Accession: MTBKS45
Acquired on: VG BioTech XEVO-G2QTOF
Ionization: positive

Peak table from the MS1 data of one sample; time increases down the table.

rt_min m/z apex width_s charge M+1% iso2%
0.85 365.985 5.4e2 1 - - -
0.85 396.872 3.1e2 1 - - -
0.85 410.922 2.9e2 1 - - -
0.85 397.099 2.7e2 1 - - -
0.85 343.945 2.7e2 1 - - -
0.85 324.962 5.2e2 1 - - -
0.85 407.013 5.1e2 1 - - -
0.85 351.968 3.3e2 1 - - -
0.85 326.964 2.8e2 1 - - -
0.86 207.208 5.1e2 1 - - -
0.86 349.231 4.1e2 1 - - -
0.86 116.071 5.6e2 1 - - -
0.86 157.106 4.1e2 1 - - -
0.86 383.843 4.0e2 2 - - -
0.86 296.921 3.7e2 1 - - -
0.86 348.788 3.4e2 1 - - -
0.86 114.893 2.8e2 1 - - -
0.86 321.846 3.1e2 1 - - -
0.86 176.893 2.8e2 2 - - -
0.86 393.985 2.7e2 1 - - -
0.86 112.895 5.2e2 2 - - -
0.86 171.015 3.0e2 1 - - -
0.86 383.852 2.7e2 2 - - -
0.86 106.049 5.1e2 1 - - -
0.86 348.775 2.6e2 2 - - -
0.87 156.076 3.8e2 1 - - -
0.87 249.035 3.6e2 1 - - -
0.87 176.896 3.3e2 2 - - -
0.87 134.044 6.2e2 1 - - -
0.87 349.007 6.3e2 1 - - -
0.87 381.080 4.9e2 3 - - -
0.87 449.733 4.3e2 1 - - -
0.87 446.762 4.1e2 1 - - -
0.87 411.784 3.7e2 2 - - -
0.87 550.679 2.7e2 1 - - -
0.87 348.862 2.6e2 1 - - -
0.87 414.750 4.7e2 1 - - -
0.87 515.705 4.0e2 1 - - -
0.87 313.796 3.7e2 1 - - -
0.87 171.020 2.8e2 1 - - -
0.87 323.944 6.0e2 1 - - -
0.88 189.135 4.4e2 1 - - -
0.88 376.800 3.3e2 1 - - -
0.88 120.065 3.6e2 2 - - -
0.88 223.977 2.8e2 1 - - -
0.88 362.880 2.6e2 1 - - -
0.88 341.822 4.0e2 1 - - -
0.88 189.138 4.6e2 1 - - -
0.88 270.205 3.5e2 1 - - -
0.89 215.017 4.1e2 1 - - -
0.89 176.105 3.3e2 4 - - -
0.89 223.972 3.0e2 2 - - -
0.89 102.055 3.5e2 2 - - -
0.90 215.021 3.6e2 1 - - -
0.90 275.846 3.4e2 1 - - -
0.90 265.111 4.7e2 1 - - -
0.90 102.053 2.8e2 2 - - -
0.90 134.045 3.0e2 2 - - -
0.91 388.906 2.8e2 1 - - -
0.91 247.056 3.0e2 2 - - -
0.91 381.084 3.9e2 1 - - -
0.92 176.124 4.4e2 1 - - -
0.92 176.101 2.6e2 1 - - -
0.92 133.058 3.4e2 1 - - -
0.92 189.135 2.6e2 1 - - -
0.92 310.826 3.0e2 1 - - -
0.93 212.855 3.0e2 1 - - -
0.93 265.115 5.0e2 2 - - -
0.93 455.115 3.2e2 2 - - -
0.93 372.928 3.0e2 1 - - -
0.94 407.906 4.4e2 1 - - -
0.94 353.084 6.1e2 2 - - -
0.94 467.030 5.6e2 1 - - -
0.94 370.171 4.3e2 1 - - -
0.94 159.077 3.5e2 1 - - -
0.94 565.000 2.6e2 1 - - -
0.95 265.111 3.9e2 2 - - -
0.95 205.085 2.7e2 1 - - -
0.95 313.125 4.8e2 1 - - -
0.95 382.036 4.1e2 0 - - -
0.95 263.015 3.4e2 1 - - -
0.95 372.115 2.8e2 1 - - -
0.95 261.039 5.0e2 1 - - -
0.95 203.151 3.8e2 1 - - -
0.96 323.075 4.1e2 2 - - -
0.96 235.030 3.4e2 1 - - -
0.96 246.065 3.2e2 1 - - -
0.96 515.965 2.9e2 1 - - -
0.96 256.089 4.1e2 1 - - -
0.96 591.109 3.4e2 2 - - -
0.96 461.995 3.3e2 2 - - -
0.96 175.109 4.4e2 1 - - -
0.96 177.062 3.6e2 0 - - -
0.96 438.066 3.5e2 1 - - -
0.96 458.190 3.3e2 1 - - -
0.96 325.112 2.8e2 1 - - -
0.96 554.168 2.7e2 1 - - -
0.96 612.179 3.3e2 1 - - -
0.96 913.054 3.2e2 1 - - -
0.96 313.126 5.4e2 1 - - -
0.96 191.102 3.4e2 2 - - -
0.96 504.174 3.2e2 1 - - -
0.96 613.166 3.0e2 1 - - -
0.96 539.151 2.9e2 1 - - -
0.97 407.124 4.5e2 1 - - -
0.97 584.128 3.7e2 2 - - -
0.97 539.141 3.5e2 2 - - -
0.97 664.114 2.9e2 1 - - -
0.97 477.014 5.6e2 1 - - -
0.97 585.118 5.5e2 1 - - -
0.97 513.961 5.4e2 2 - - -
0.97 132.047 5.1e2 1 - - -
0.97 325.079 4.7e2 1 - - -
0.97 913.074 3.2e2 1 - - -
0.97 328.121 3.0e2 2 - - -
0.97 633.116 5.3e2 2 - - -
0.97 263.019 5.0e2 2 - - -
0.97 118.033 4.3e2 2 - - -
0.97 302.136 4.2e2 2 - - -
0.97 474.165 2.6e2 1 - - -
0.97 612.169 5.8e2 2 - - -
0.97 342.134 5.8e2 1 - - -
0.97 407.117 6.2e2 1 - - -
0.97 795.148 4.6e2 1 - - -
0.97 238.040 3.6e2 1 - - -
0.97 263.088 2.8e2 1 - - -
0.98 383.082 4.7e2 2 - - -
0.98 163.062 3.0e2 1 - - -
0.98 250.018 4.9e2 1 - - -
0.98 553.108 4.8e2 1 - - -
0.98 145.050 4.1e2 4 - - -
0.98 664.121 4.0e2 1 - - -
0.98 585.109 3.7e2 1 - - -
0.98 129.037 2.8e2 1 - - -
0.98 235.019 2.7e2 1 - - -
0.98 130.032 5.0e2 2 - - -
0.98 325.119 3.8e2 1 - - -
0.98 258.107 3.5e2 2 - - -
0.98 313.135 3.2e2 1 - - -
0.98 515.970 2.6e2 2 - - -
0.98 263.015 5.5e2 1 - - -
0.98 482.110 3.5e2 2 - - -
0.98 372.119 2.9e2 1 - - -
0.98 124.040 5.7e2 2 - - -
0.98 555.128 5.3e2 2 - - -
0.98 612.181 3.9e2 1 - - -
0.98 462.009 2.8e2 1 - - -
0.99 313.132 3.7e2 1 - - -
0.99 310.100 2.6e2 1 - - -
0.99 146.063 5.8e2 2 - - -
0.99 263.020 4.7e2 2 - - -
0.99 129.018 4.6e2 1 - - -
0.99 184.078 3.2e2 0 - - -
0.99 383.075 3.0e2 1 - - -
0.99 576.130 2.9e2 0 - - -
0.99 612.160 3.9e2 1 - - -
0.99 198.063 5.1e2 2 - - -
0.99 113.024 3.3e2 2 - - -
0.99 310.092 2.8e2 1 - - -
1.00 230.993 5.3e2 1 - - -
1.00 256.086 3.8e2 1 - - -
1.00 134.046 2.8e2 1 - - -
1.00 438.066 2.7e2 2 - - -
1.00 104.105 6.1e2 2 - - -
1.00 234.003 3.0e2 1 - - -
1.00 261.041 4.8e2 1 - - -
1.00 382.046 2.9e2 1 - - -
1.00 382.033 2.8e2 1 - - -
1.00 325.080 3.2e2 1 - - -
1.01 146.065 3.4e2 1 - - -
1.01 745.147 3.4e2 1 1 57 -
1.01 313.149 2.8e2 1 - - -
1.01 312.137 2.7e2 1 - - -
1.01 230.989 3.9e2 4 - - -
1.01 157.014 3.6e2 4 - - -
1.02 250.014 2.6e2 1 - - -
1.02 503.146 4.2e2 4 - - -
1.02 382.092 4.8e2 1 - - -
1.03 197.049 3.1e2 1 - - -
1.03 197.070 3.9e2 1 - - -
1.03 184.074 3.4e2 3 - - -
1.03 233.058 2.7e2 1 - - -
1.03 162.024 2.9e2 1 - - -
1.03 476.008 5.7e2 0 - - -
1.04 263.017 5.5e2 6 - - -
1.06 233.061 3.7e2 3 - - -
1.06 113.022 2.6e2 2 - - -
1.06 162.021 2.8e2 3 - - -
1.07 258.111 2.9e2 1 - - -
1.07 148.059 3.4e2 1 - - -
1.07 198.063 3.4e2 1 - - -
1.07 310.088 5.9e2 1 - - -
1.07 358.102 5.0e2 2 - - -
1.08 230.991 5.9e2 3 - - -
1.08 234.024 4.7e2 1 - - -
1.08 358.096 3.0e2 3 - - -
1.08 172.977 3.4e2 1 - - -
1.09 141.019 2.9e2 3 - - -
1.09 310.090 5.0e2 1 1 19 -
1.09 131.036 4.0e2 2 1 14 -
1.09 311.124 3.3e2 0 - - -
1.10 148.061 2.7e2 2 - - -
1.10 189.038 3.3e2 1 - - -
1.10 133.058 3.0e2 0 - - -
1.11 184.076 3.1e2 1 - - -
1.11 157.013 4.3e2 1 - - -
1.11 147.078 4.1e2 3 - - -
1.11 210.060 2.6e2 1 - - -
1.11 147.074 3.0e2 2 - - -
1.12 184.071 3.2e2 1 - - -
1.12 196.045 4.3e2 2 - - -
1.13 160.060 2.7e2 1 - - -
1.13 346.051 4.2e2 1 - - -
1.13 263.019 2.6e2 1 - - -
1.13 196.048 4.5e2 1 - - -
1.14 133.058 3.5e2 1 - - -
1.14 104.106 2.7e2 1 - - -
1.14 104.109 2.7e2 1 - - -
1.15 233.056 2.6e2 1 - - -
1.15 177.039 5.1e2 1 - - -
1.15 141.018 3.3e2 1 - - -
1.15 162.021 2.7e2 1 - - -
1.15 233.060 3.2e2 3 - - -
1.16 230.990 4.9e2 1 - - -
1.16 133.063 2.7e2 1 - - -
1.16 162.025 3.1e2 1 - - -
1.16 171.149 2.8e2 1 - - -
1.16 141.955 3.5e2 1 - - -
1.18 118.086 4.9e2 2 1 15 -
1.18 263.022 3.0e2 1 - - -
1.18 158.958 2.9e2 2 - - -
1.18 175.123 5.3e2 1 - - -
1.18 358.101 2.6e2 1 - - -
1.19 177.044 3.5e2 1 - - -
1.20 130.050 5.2e2 3 - - -
1.20 212.057 4.1e2 1 - - -
1.21 157.014 3.5e2 2 - - -
1.21 158.961 4.2e2 1 - - -
1.21 129.016 2.7e2 1 - - -
1.21 196.046 3.5e2 1 - - -
1.21 196.066 3.1e2 1 - - -
1.21 113.021 2.9e2 0 - - -
1.22 147.079 3.8e2 1 - - -
1.22 212.060 3.9e2 2 - - -
1.22 124.039 3.1e2 1 - - -
1.23 230.990 5.1e2 1 - - -
1.23 233.061 2.7e2 2 - - -
1.23 162.022 2.6e2 1 - - -
1.23 131.034 6.2e2 5 - - -
1.23 196.063 4.6e2 1 - - -
1.23 157.012 3.2e2 1 - - -
1.24 129.018 3.9e2 2 - - -
1.24 310.087 3.5e2 2 - - -
1.25 157.016 3.0e2 1 - - -
1.26 256.084 3.7e2 1 - - -
1.26 130.048 4.0e2 2 - - -
1.27 186.957 2.7e2 1 - - -
1.28 124.039 3.1e2 1 - - -
1.28 177.038 2.8e2 1 - - -
1.29 175.022 3.8e2 2 - - -
1.29 131.033 3.3e2 2 - - -
1.31 309.089 4.9e2 1 - - -
1.31 196.061 2.8e2 1 - - -
1.31 179.046 3.5e2 1 - - -
1.32 171.149 2.6e2 1 - - -
1.33 175.027 2.7e2 1 - - -
1.34 196.047 4.0e2 3 - - -
1.36 344.079 5.8e2 1 - - -
1.37 175.022 3.1e2 1 - - -
1.37 186.958 2.8e2 1 - - -
1.38 118.033 4.1e2 2 - - -
1.38 382.041 5.0e2 1 - - -
1.39 141.962 6.1e2 1 - - -
1.39 477.961 2.9e2 1 - - -
1.39 118.031 3.0e2 2 - - -
1.39 130.050 4.2e2 5 - - -
1.39 302.136 5.8e2 1 - - -
1.39 358.098 2.9e2 2 - - -
1.39 196.067 2.9e2 3 - - -
1.40 309.093 6.0e2 2 - - -
1.41 186.960 2.7e2 1 - - -
1.41 130.966 2.7e2 4 - - -
1.42 358.104 3.8e2 2 - - -
1.44 175.120 5.3e2 3 - - -
1.45 130.053 3.3e2 1 - - -
1.47 130.050 3.2e2 2 - - -
1.48 169.035 6.1e2 1 - - -
1.48 358.098 3.4e2 2 - - -
1.48 133.032 3.0e2 3 - - -
1.48 150.058 5.0e2 3 - - -
1.48 196.044 5.4e2 2 - - -
1.49 186.956 3.5e2 2 - - -
1.49 150.062 4.2e2 1 - - -
1.50 358.101 3.0e2 1 - - -
1.51 175.120 4.8e2 2 - - -
1.51 172.978 3.4e2 1 - - -
1.52 340.078 3.0e2 3 1 21 -
1.52 251.071 3.1e2 1 - - -
1.53 186.953 3.0e2 1 - - -
1.55 615.175 2.7e2 2 1 36 -
1.55 180.051 2.9e2 1 - - -
1.55 482.112 3.5e2 1 - - -
1.56 291.067 3.2e2 1 - - -
1.56 158.967 3.0e2 1 - - -
1.56 186.956 3.4e2 3 - - -
1.58 482.106 3.9e2 3 - - -
1.58 358.097 4.7e2 3 - - -
1.59 330.116 2.8e2 2 - - -
1.60 310.096 4.5e2 1 - - -
1.61 233.056 2.9e2 1 - - -
1.63 358.102 5.6e2 1 - - -
1.64 309.102 2.7e2 1 - - -
1.64 179.050 3.9e2 1 - - -
1.65 358.091 2.9e2 1 - - -
1.67 186.960 2.8e2 1 - - -
1.69 358.097 5.5e2 2 - - -
1.70 186.956 3.2e2 1 - - -
1.72 476.009 4.0e2 3 - - -
1.72 129.058 3.4e2 3 - - -
1.73 928.016 4.9e2 2 1 58 50
1.73 797.157 3.7e2 1 - - -
1.73 491.969 3.6e2 1 - - -
1.74 875.100 4.1e2 2 - - -
1.74 398.048 3.2e2 2 - - -
1.74 130.032 5.9e2 1 - - -
1.74 796.148 6.3e2 2 - - -
1.75 491.975 4.4e2 3 - - -
1.75 129.037 5.4e2 3 - - -
1.75 476.015 4.7e2 1 - - -
1.75 333.141 3.2e2 2 - - -
1.75 229.152 3.5e2 1 - - -
1.76 229.158 4.2e2 1 - - -
1.76 276.007 2.8e2 2 - - -
1.76 270.101 4.1e2 1 - - -
1.76 241.153 4.7e2 1 - - -
1.77 211.064 3.1e2 1 - - -
1.77 333.136 4.3e2 2 - - -
1.78 270.098 5.2e2 1 - - -
1.78 197.044 2.9e2 1 - - -
1.78 229.156 2.7e2 1 - - -
1.79 141.959 5.1e2 4 - - -
1.79 190.073 4.1e2 2 - - -
1.80 241.155 5.5e2 2 - - -
1.80 175.123 3.1e2 1 - - -
1.81 308.092 4.6e2 1 - - -
1.81 424.065 3.6e2 1 - - -
1.81 119.049 2.8e2 1 - - -
1.81 147.045 5.2e2 1 - - -
1.82 166.073 4.5e2 1 - - -
1.82 123.045 3.8e2 1 - - -
1.82 175.117 4.0e2 0 - - -
1.82 166.071 5.8e2 2 - - -
1.82 424.059 3.8e2 1 - - -
1.82 261.038 3.7e2 2 - - -
1.83 372.115 3.7e2 3 - - -
1.83 425.078 2.7e2 1 - - -
1.83 307.083 5.2e2 2 - - -
1.83 209.102 4.0e2 2 - - -
1.83 425.070 2.7e2 1 - - -
1.83 175.121 2.6e2 1 - - -
1.83 256.999 3.1e2 1 - - -
1.84 325.114 5.3e2 2 - - -
1.84 213.040 2.9e2 1 - - -
1.84 215.111 4.4e2 1 - - -
1.84 109.028 2.9e2 1 - - -
1.84 424.068 3.9e2 2 - - -
1.84 358.095 2.7e2 1 - - -
1.84 196.047 4.8e2 1 - - -
1.85 210.063 5.7e2 3 - - -
1.85 165.058 5.0e2 1 - - -
1.85 136.079 2.7e2 1 - - -
1.85 258.003 2.7e2 1 - - -
1.85 424.064 3.6e2 0 - - -
1.85 186.953 2.8e2 2 - - -
1.86 175.119 3.6e2 2 - - -
1.86 231.087 3.0e2 1 - - -
1.86 256.997 3.1e2 1 - - -
1.86 241.159 6.2e2 1 - - -
1.86 268.105 4.4e2 1 - - -
1.87 210.060 5.6e2 1 - - -
1.87 372.113 4.4e2 1 1 23 -
1.87 241.154 5.8e2 4 - - -
1.87 307.079 3.0e2 2 - - -
1.87 196.047 3.5e2 1 - - -
1.89 186.956 4.2e2 4 - - -
1.91 186.959 3.8e2 2 - - -
1.91 160.081 3.3e2 1 - - -
1.92 152.059 3.4e2 2 - - -
1.92 110.019 3.9e2 0 - - -
1.92 160.079 6.2e2 3 - - -
1.92 425.024 2.9e2 1 - - -
1.94 147.048 3.5e2 2 - - -
1.94 130.967 3.7e2 1 - - -
1.94 137.063 3.9e2 4 - - -
1.95 299.116 4.6e2 1 - - -
1.95 583.161 2.8e2 2 - - -
1.95 158.002 3.4e2 1 - - -
1.95 372.111 5.7e2 1 - - -
1.96 241.156 4.3e2 2 - - -
1.97 111.021 3.1e2 2 - - -
